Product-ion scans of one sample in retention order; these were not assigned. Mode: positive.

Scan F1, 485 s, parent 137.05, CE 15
137.05; 14.93
132.75; 14.93
115.77; 8.46
115.02; 18.91
106.02; 100.00
96.05; 26.86
79.06; 16.42
75.29; 17.41
74.62; 22.39
67.05; 28.37

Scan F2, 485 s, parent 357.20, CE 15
326.99; 12.23
298.93; 11.55
293.06; 16.80
286.10; 44.21
219.08; 18.41
199.59; 10.75
197.06; 23.78
195.05; 15.10
195.04; 27.64
193.07; 13.57
180.05; 12.09
179.05; 100.00
137.05; 16.13
137.02; 24.05
131.04; 10.21
119.10; 15.19
119.01; 67.04
75.03; 23.51

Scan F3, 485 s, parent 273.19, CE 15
273.19; 100.00
255.09; 3.95
239.08; 3.76
237.09; 3.52
235.06; 14.10
217.05; 4.67
213.06; 5.22
195.05; 16.86
180.15; 2.94
153.02; 3.47
139.00; 2.96
138.03; 3.18
137.02; 3.45
135.00; 15.43
119.01; 7.06
116.99; 3.58
114.96; 9.15
75.03; 3.25

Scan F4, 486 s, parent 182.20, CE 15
182.43; 1.81
182.21; 100.00
182.08; 5.90
168.09; 3.88
167.03; 4.76
165.09; 2.14
161.02; 2.71
153.01; 6.00
145.06; 4.31
137.02; 6.96
136.53; 2.50
135.00; 5.24
126.03; 4.40
119.01; 3.19
100.30; 3.19
100.12; 13.20
93.99; 2.29
83.09; 7.11

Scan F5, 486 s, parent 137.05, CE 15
137.05; 100.00
122.07; 23.14
119.48; 22.44
115.02; 21.72
78.30; 9.81
71.41; 10.52
71.08; 49.78

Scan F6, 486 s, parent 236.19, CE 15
236.19; 10.51
213.05; 10.99
198.08; 8.36
196.05; 20.94
195.08; 8.18
195.05; 100.00
184.11; 7.15
171.14; 6.41
137.05; 16.52
133.06; 5.84
131.04; 11.35
115.10; 13.88
105.04; 6.75
104.08; 8.87
89.05; 7.27
87.07; 25.93
77.01; 6.87
59.04; 11.51

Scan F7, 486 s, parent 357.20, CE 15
258.89; 16.21
235.06; 28.91
221.10; 18.84
219.09; 23.44
197.04; 16.87
196.04; 24.71
195.04; 80.57
194.07; 30.44
179.05; 100.00
178.96; 18.09
176.95; 17.75
174.97; 23.00
174.93; 16.43
161.09; 21.47
144.05; 16.65
135.07; 16.70
119.01; 80.27
115.00; 29.57

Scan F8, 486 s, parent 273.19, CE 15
273.19; 100.00
255.09; 3.28
237.10; 1.78
236.07; 1.97
235.07; 4.77
235.06; 2.58
233.05; 1.65
197.03; 1.76
196.05; 3.02
195.08; 2.44
195.05; 2.72
195.04; 7.10
153.02; 2.35
137.02; 2.11
136.98; 1.93
135.00; 7.36
119.01; 6.35
114.96; 2.67

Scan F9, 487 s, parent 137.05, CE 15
134.59; 76.17
129.99; 71.48
129.14; 100.00
119.68; 94.97
98.67; 50.15
98.53; 67.72
94.83; 63.62
93.82; 87.16
86.72; 77.73
80.15; 72.71
76.29; 60.21
74.85; 55.18
70.80; 56.10
63.65; 92.14
59.25; 60.69
57.05; 89.99
52.78; 59.23
51.70; 83.06

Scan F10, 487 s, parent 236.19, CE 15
203.24; 6.80
197.35; 17.26
196.05; 6.81
196.04; 7.43
195.04; 100.00
179.05; 15.09
137.05; 12.98
127.02; 11.83
117.08; 9.79
115.19; 6.12
115.10; 7.14
115.07; 6.93
114.00; 21.14
104.08; 18.08
91.06; 15.43
89.05; 8.09
87.07; 16.86
59.04; 7.75

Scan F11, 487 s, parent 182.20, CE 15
182.20; 100.00
149.05; 8.17
149.02; 8.34
149.02; 17.68
147.49; 7.35
139.05; 8.89
137.02; 40.97
135.04; 11.04
135.00; 25.12
119.01; 19.82
114.96; 7.05
112.48; 6.64
100.12; 23.91
84.10; 8.79
83.09; 17.07
74.39; 15.73
73.81; 8.38
73.64; 6.13

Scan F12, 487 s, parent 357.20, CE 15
320.06; 12.70
295.04; 23.79
277.03; 11.46
277.02; 15.27
275.01; 15.64
237.10; 13.64
222.24; 10.56
202.90; 17.79
197.97; 13.68
197.06; 19.12
195.05; 53.47
180.05; 23.18
179.05; 100.00
150.26; 10.56
149.95; 22.60
121.02; 24.46
119.01; 25.66
91.06; 11.36

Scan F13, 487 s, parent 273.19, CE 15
273.19; 100.00
255.09; 1.75
235.06; 3.98
215.04; 1.41
213.06; 0.97
197.08; 0.95
195.08; 1.20
195.04; 8.05
154.01; 2.28
139.01; 0.97
137.02; 1.51
136.98; 1.96
136.00; 0.97
135.01; 1.66
135.00; 4.12
119.01; 4.50
91.06; 1.66
69.61; 1.17

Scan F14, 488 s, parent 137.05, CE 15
124.06; 31.18
120.54; 30.10
119.04; 67.72
115.06; 100.00
107.06; 16.13
95.01; 53.76
91.06; 31.18

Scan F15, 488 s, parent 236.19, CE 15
220.17; 9.98
197.04; 11.87
197.02; 9.00
195.04; 100.00
190.07; 7.64
178.09; 7.93
165.08; 13.76
148.04; 10.81
137.05; 7.71
135.03; 12.02
135.00; 9.30
131.04; 7.64
115.10; 21.17
115.06; 9.00
114.00; 32.06
89.05; 8.39
87.07; 26.73
59.03; 11.57

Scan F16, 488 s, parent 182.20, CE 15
182.21; 100.00
167.00; 8.74
166.08; 14.56
157.10; 8.50
156.97; 9.71
153.01; 11.41
145.51; 7.89
137.02; 18.71
137.02; 13.45
135.25; 7.28
135.00; 20.26
120.01; 10.90
119.98; 9.22
119.01; 37.50
118.01; 11.65
103.87; 8.37
100.12; 6.51
100.12; 10.96

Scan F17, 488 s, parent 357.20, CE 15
345.12; 26.07
294.06; 24.57
293.71; 20.51
277.03; 19.45
275.01; 19.65
273.10; 19.02
252.99; 31.62
222.99; 19.23
197.06; 26.10
196.04; 19.65
195.04; 69.43
180.05; 18.87
179.05; 100.00
137.02; 27.32
121.00; 21.36
120.01; 18.37
119.01; 68.07
75.03; 42.80

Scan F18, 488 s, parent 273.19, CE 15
273.19; 100.00
256.09; 1.37
255.08; 2.37
237.09; 1.20
235.07; 8.12
217.05; 1.16
215.04; 2.38
197.04; 1.06
197.03; 2.09
196.05; 3.74
195.08; 2.74
195.05; 9.12
173.09; 1.18
137.02; 2.84
135.00; 6.67
120.99; 1.71
119.01; 3.30
114.96; 1.89

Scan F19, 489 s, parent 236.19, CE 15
206.00; 22.34
205.93; 16.50
203.90; 21.15
197.13; 18.62
195.04; 100.00
194.94; 37.55
147.80; 36.06
137.05; 26.68
135.81; 16.38
107.04; 28.74
106.92; 18.80
103.80; 30.59
100.14; 37.72
87.07; 23.77
85.76; 17.00
58.33; 19.98
52.59; 17.87
50.87; 39.58

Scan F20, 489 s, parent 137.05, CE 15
129.98; 26.73
119.15; 66.36
115.17; 67.33
112.97; 31.69
112.01; 54.44
101.38; 41.58
101.08; 50.49
98.10; 35.64
97.77; 48.51
92.69; 47.53
91.42; 64.36
91.06; 100.00
86.42; 30.69
84.08; 22.78
75.83; 25.73
75.77; 62.35
70.38; 72.27
69.56; 78.22

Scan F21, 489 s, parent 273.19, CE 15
273.19; 100.00
255.09; 3.03
246.90; 1.50
235.06; 4.75
218.04; 2.06
215.03; 1.23
213.05; 1.55
199.03; 1.22
195.04; 11.04
190.04; 2.49
153.01; 1.26
137.00; 1.13
136.99; 1.32
136.98; 2.42
135.00; 5.78
122.98; 1.09
114.96; 3.16
106.97; 0.99

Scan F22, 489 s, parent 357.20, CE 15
328.00; 19.15
309.50; 31.52
297.74; 16.61
295.04; 28.30
293.06; 31.98
255.09; 18.98
221.10; 17.61
219.08; 18.47
198.96; 21.86
195.04; 68.12
193.07; 22.20
181.05; 23.73
179.05; 100.00
174.97; 15.26
121.02; 37.96
121.00; 24.07
119.01; 43.73
105.08; 17.29

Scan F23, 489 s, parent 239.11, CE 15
209.10; 24.16
198.02; 28.91
197.04; 23.36
196.98; 40.38
186.90; 24.55
182.94; 21.78
178.98; 31.69
164.08; 35.64
162.80; 23.36
150.01; 19.41
137.06; 23.65
137.05; 100.00
135.46; 35.25
127.00; 46.34
124.06; 30.88
119.10; 36.04
112.04; 29.30
91.06; 41.92

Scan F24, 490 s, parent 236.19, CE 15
213.06; 10.38
196.05; 10.56
195.08; 9.55
195.04; 100.00
183.95; 8.14
171.13; 16.91
167.01; 9.35
151.07; 8.58
137.05; 17.32
133.06; 7.37
131.04; 6.79
122.07; 7.43
115.10; 12.05
113.05; 7.24
104.08; 10.57
89.05; 15.44
87.07; 32.74
61.01; 10.06

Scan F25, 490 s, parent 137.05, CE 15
137.05; 100.00
117.02; 32.69
78.05; 28.20
71.66; 24.83
52.47; 16.66

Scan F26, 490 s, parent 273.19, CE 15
273.19; 100.00
261.00; 1.46
255.09; 2.19
237.09; 1.31
236.07; 1.80
235.07; 2.32
235.06; 4.90
217.05; 2.66
215.03; 1.32
197.02; 3.20
195.07; 1.33
195.04; 12.29
138.02; 1.59
137.02; 2.52
135.00; 4.80
119.01; 1.91
119.01; 1.33
114.96; 2.35

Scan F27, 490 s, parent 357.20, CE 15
277.02; 14.42
259.00; 15.87
257.08; 13.06
256.08; 13.54
255.09; 13.65
219.08; 14.86
197.07; 21.47
197.06; 62.01
195.04; 56.98
190.86; 14.42
189.06; 19.67
181.04; 13.40
179.05; 100.00
137.02; 20.53
134.88; 37.28
119.01; 22.13
111.99; 20.09
75.03; 14.12

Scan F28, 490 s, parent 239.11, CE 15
227.17; 49.29
224.16; 25.66
211.01; 25.15
193.00; 31.69
180.97; 24.65
179.97; 25.66
179.03; 28.17
171.02; 42.75
162.96; 54.83
162.95; 27.66
158.06; 32.69
157.09; 27.17
138.05; 29.69
137.05; 100.00
136.10; 43.75
93.02; 37.23
89.06; 29.17
77.05; 52.83

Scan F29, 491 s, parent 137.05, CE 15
129.19; 37.30
128.47; 100.00
128.20; 26.51
128.19; 33.18
119.54; 21.37
110.00; 41.72
100.77; 30.22
100.57; 31.13
91.60; 26.29
91.08; 22.51
86.42; 27.76
84.24; 22.92
74.60; 42.14
63.33; 21.89
62.80; 30.32
62.52; 36.40
58.78; 40.82
53.02; 22.20

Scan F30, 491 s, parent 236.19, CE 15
234.68; 7.40
209.29; 7.93
196.05; 19.86
195.04; 100.00
176.52; 7.01
175.55; 7.47
159.10; 6.88
149.05; 9.57
137.05; 8.59
133.06; 8.13
117.08; 7.44
115.10; 24.27
115.07; 8.00
114.00; 6.90
104.08; 10.47
103.06; 6.36
89.05; 6.49
87.07; 18.35

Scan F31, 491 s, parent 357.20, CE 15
329.74; 18.84
325.41; 16.44
325.06; 56.79
322.60; 11.52
307.47; 16.86
295.03; 12.08
284.06; 13.07
268.19; 28.66
255.08; 11.21
237.10; 16.81
212.22; 29.22
195.05; 95.70
179.05; 100.00
174.93; 13.92
161.07; 10.96
119.09; 19.96
119.01; 18.36
75.03; 10.68

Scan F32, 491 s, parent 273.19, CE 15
273.19; 100.00
255.09; 3.52
247.16; 2.98
237.09; 2.22
236.07; 2.54
235.07; 9.92
217.07; 2.02
217.05; 3.81
215.04; 4.07
197.04; 4.00
195.08; 5.33
195.05; 13.29
137.02; 2.87
135.00; 10.18
119.01; 8.78
117.08; 2.18
114.96; 3.78
68.36; 2.70

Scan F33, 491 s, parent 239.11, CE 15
239.11; 42.80
224.15; 37.99
194.53; 28.86
192.99; 69.53
189.48; 26.44
167.11; 40.38
167.09; 27.39
161.31; 29.32
157.28; 70.21
151.04; 25.49
143.09; 46.14
139.05; 28.37
137.05; 100.00
137.00; 29.81
131.04; 40.38
118.93; 24.04
115.00; 32.69
60.04; 62.30

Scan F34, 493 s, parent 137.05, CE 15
123.10; 68.65
122.04; 70.17
119.04; 82.08
93.08; 100.00

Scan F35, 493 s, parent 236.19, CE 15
213.05; 22.94
196.05; 16.64
195.04; 100.00
179.05; 14.40
178.98; 8.23
156.03; 6.46
137.05; 11.66
135.07; 6.80
134.11; 6.24
133.05; 9.84
123.03; 8.12
123.00; 11.05
119.01; 9.17
115.10; 10.83
104.08; 13.98
89.05; 9.73
87.48; 9.01
87.07; 19.78

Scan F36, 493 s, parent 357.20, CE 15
341.12; 14.55
327.00; 21.41
325.10; 14.95
295.04; 29.42
293.06; 30.49
270.91; 22.22
259.00; 16.77
255.13; 17.77
220.59; 19.59
220.08; 16.33
213.06; 15.76
197.06; 44.48
195.04; 37.16
180.05; 14.55
179.05; 100.00
151.14; 14.75
119.01; 29.91
109.04; 16.56

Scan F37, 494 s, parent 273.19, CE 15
273.19; 100.00
273.08; 4.89
255.09; 7.28
237.10; 7.43
236.07; 6.00
235.06; 38.89
213.06; 6.50
199.00; 4.89
197.04; 6.09
195.04; 34.57
153.02; 5.91
137.02; 12.68
136.98; 8.09
135.00; 41.24
119.10; 7.35
119.01; 10.75
114.96; 15.41
91.06; 5.67

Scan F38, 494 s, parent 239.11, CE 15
221.17; 13.70
217.06; 11.14
198.19; 12.05
197.04; 14.98
194.97; 12.96
193.19; 15.16
193.00; 13.70
190.96; 13.51
181.07; 11.32
179.05; 22.64
138.05; 14.79
137.05; 100.00
125.03; 10.23
125.00; 10.41
124.90; 10.60
119.04; 10.05
116.98; 11.18
109.09; 12.05

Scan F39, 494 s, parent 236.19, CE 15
208.20; 24.16
196.05; 16.69
195.04; 100.00
183.00; 17.33
167.65; 36.99
147.60; 17.96
147.42; 16.27
140.16; 19.97
137.05; 20.78
115.10; 23.38
115.09; 47.31
110.76; 18.09
109.92; 16.53
95.81; 20.47
88.95; 22.34
87.07; 27.73
77.23; 29.22
69.53; 22.22

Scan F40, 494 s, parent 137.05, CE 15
137.05; 34.79
118.04; 100.00
109.26; 27.54
102.77; 39.14
102.04; 50.73
87.91; 31.88
76.67; 46.39
75.68; 30.44
73.13; 72.31
55.69; 46.39

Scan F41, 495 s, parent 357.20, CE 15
326.49; 13.46
315.24; 14.00
296.04; 9.90
293.06; 16.94
274.14; 8.47
237.09; 9.88
234.98; 21.61
229.61; 12.48
219.08; 14.50
197.06; 18.88
195.04; 100.00
193.06; 10.10
180.05; 18.29
179.96; 12.48
179.05; 98.14
149.00; 42.87
119.01; 14.55
91.29; 8.80

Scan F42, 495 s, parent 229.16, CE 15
229.16; 100.00
212.99; 21.18
196.96; 11.42
196.95; 12.89
194.97; 30.93
193.00; 14.00
189.98; 12.89
187.14; 8.47
187.06; 9.58
182.82; 12.89
169.42; 9.94
148.95; 9.94
146.93; 14.00
132.91; 19.52
131.08; 9.21
117.08; 16.58
106.01; 8.65
67.63; 10.68

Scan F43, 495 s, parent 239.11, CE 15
199.58; 29.15
196.04; 41.55
195.98; 37.21
179.05; 52.73
179.02; 32.86
161.07; 33.50
153.04; 32.86
139.01; 32.25
137.06; 58.15
137.05; 100.00
136.00; 32.86
135.09; 73.19
135.01; 43.41
109.04; 50.83
107.09; 63.87
107.04; 31.62
90.05; 29.76
67.06; 37.21

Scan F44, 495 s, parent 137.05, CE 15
137.05; 39.43
123.04; 53.52
119.04; 97.17
116.02; 54.93
91.06; 100.00

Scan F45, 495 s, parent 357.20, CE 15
339.57; 14.88
295.03; 13.22
293.06; 33.42
277.03; 17.38
274.10; 18.99
255.09; 34.01
237.09; 30.93
235.07; 22.72
225.14; 13.11
223.08; 19.74
197.06; 20.32
196.05; 18.26
195.04; 60.84
180.05; 13.11
179.05; 100.00
119.01; 48.02
90.04; 15.91
75.03; 32.25

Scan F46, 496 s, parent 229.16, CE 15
229.16; 100.00
229.07; 6.99
194.98; 13.99
179.17; 14.14
178.06; 5.75
171.96; 8.70
151.07; 11.03
151.00; 12.59
149.00; 5.75
145.96; 9.01
139.54; 8.86
134.06; 10.25
132.91; 6.68
131.94; 12.12
130.93; 16.31
119.09; 5.44
109.11; 15.22
100.96; 7.92

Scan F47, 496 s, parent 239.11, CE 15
239.10; 87.16
235.07; 28.76
223.04; 24.77
197.06; 36.28
196.04; 41.14
192.99; 37.48
191.03; 52.64
186.49; 35.84
168.06; 34.50
165.50; 25.22
164.97; 37.60
138.06; 40.26
137.05; 100.00
137.05; 45.56
126.94; 41.14
111.00; 35.84
99.52; 41.14
63.03; 26.54

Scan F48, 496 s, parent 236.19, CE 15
236.19; 14.94
223.54; 13.93
197.04; 13.79
196.04; 28.64
195.80; 18.53
195.04; 100.00
185.75; 21.06
181.14; 17.81
177.03; 15.95
172.02; 14.38
159.63; 15.61
145.40; 14.77
115.10; 19.37
113.56; 16.46
101.96; 13.76
72.29; 18.87
61.40; 47.46
56.48; 18.25

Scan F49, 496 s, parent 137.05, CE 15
137.05; 100.00
131.10; 36.40
115.02; 49.41
113.60; 17.65
105.32; 44.70
97.33; 25.88
96.76; 21.00
91.06; 65.87
70.13; 35.30
68.90; 31.76
61.94; 19.38

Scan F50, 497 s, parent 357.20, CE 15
344.93; 7.21
326.99; 9.12
247.64; 6.01
237.09; 9.61
221.09; 6.88
205.24; 5.92
199.06; 8.09
198.06; 12.33
197.06; 14.04
195.08; 6.75
195.05; 41.70
185.42; 16.89
185.24; 13.13
179.05; 100.00
135.07; 11.29
122.03; 5.76
121.02; 13.45
119.01; 39.55

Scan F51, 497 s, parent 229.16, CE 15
229.16; 100.00
197.02; 7.15
194.98; 12.24
194.97; 11.38
194.30; 7.52
151.22; 22.69
151.04; 10.60
150.04; 10.24
148.95; 11.96
135.00; 7.03
133.07; 9.37
133.05; 7.03
132.91; 13.32
130.93; 33.79
129.24; 8.88
126.10; 14.18
123.01; 12.45
114.00; 13.20

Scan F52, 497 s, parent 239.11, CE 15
197.04; 21.67
195.27; 22.44
195.05; 18.05
189.08; 15.99
181.06; 23.46
179.05; 21.40
176.95; 23.99
154.97; 14.18
149.04; 15.99
143.10; 35.60
137.11; 16.50
137.05; 100.00
136.53; 18.31
124.04; 17.02
122.64; 14.44
116.96; 38.67
81.07; 18.82
77.01; 19.86

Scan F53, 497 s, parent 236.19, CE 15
236.19; 6.73
198.55; 7.54
197.04; 10.09
196.05; 21.45
196.04; 9.55
195.04; 100.00
177.03; 8.13
171.13; 7.05
151.07; 15.28
144.39; 7.20
137.05; 21.63
135.02; 8.87
115.10; 18.29
104.08; 12.23
89.05; 10.78
87.07; 29.35
75.03; 7.05
59.04; 11.58

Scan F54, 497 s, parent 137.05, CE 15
136.94; 18.81
130.03; 31.69
122.10; 22.78
116.02; 100.00
93.08; 26.73
88.00; 64.36
84.95; 40.09
84.95; 57.96

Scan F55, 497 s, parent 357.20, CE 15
295.04; 18.82
277.02; 8.42
255.09; 19.60
238.09; 11.10
237.10; 19.60
221.10; 15.00
219.08; 8.24
197.06; 11.85
195.04; 39.21
193.07; 11.05
181.05; 13.01
180.05; 17.60
179.05; 100.00
137.02; 10.67
135.02; 7.81
119.01; 17.00
91.06; 14.49
74.07; 8.59

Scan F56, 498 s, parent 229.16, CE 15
229.16; 100.00
229.07; 4.46
197.96; 8.82
196.98; 5.36
194.98; 6.16
194.00; 3.18
192.99; 10.36
169.01; 14.55
167.57; 3.36
157.53; 7.36
149.09; 4.73
139.54; 7.00
135.00; 5.82
130.94; 17.82
129.92; 5.36
121.10; 7.18
106.05; 3.18
100.92; 8.45

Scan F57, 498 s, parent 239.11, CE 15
198.04; 40.89
197.02; 46.97
195.04; 32.59
186.99; 60.79
180.99; 31.49
179.05; 66.85
179.04; 100.00
165.10; 34.81
154.99; 35.35
151.03; 33.69
137.05; 83.98
136.00; 45.85
129.01; 36.47
119.96; 50.29
118.78; 30.40
116.98; 32.59
91.06; 52.49
77.03; 39.77

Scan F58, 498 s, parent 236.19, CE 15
232.42; 11.93
212.10; 15.14
211.56; 14.61
204.99; 8.78
196.04; 22.41
195.04; 100.00
194.55; 9.90
178.19; 9.17
173.34; 16.13
150.01; 10.12
137.05; 21.89
115.10; 9.73
111.43; 9.30
102.43; 26.54
89.05; 10.25
87.07; 19.36
70.04; 9.12
55.79; 10.17

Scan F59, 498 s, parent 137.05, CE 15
137.06; 100.00
132.81; 43.51
131.46; 14.50
106.76; 64.11
98.01; 74.80
94.51; 45.04
88.10; 24.43
56.36; 40.45

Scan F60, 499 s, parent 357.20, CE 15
320.37; 19.27
295.04; 8.84
255.09; 14.20
237.10; 12.37
234.98; 14.77
217.08; 36.74
197.06; 15.15
197.04; 12.93
196.05; 15.82
195.05; 67.09
181.04; 9.40
179.38; 9.01
179.05; 100.00
176.95; 13.43
135.07; 12.08
121.02; 11.80
119.01; 23.97
75.03; 15.64

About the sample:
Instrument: Waters SYNAPT G2-S
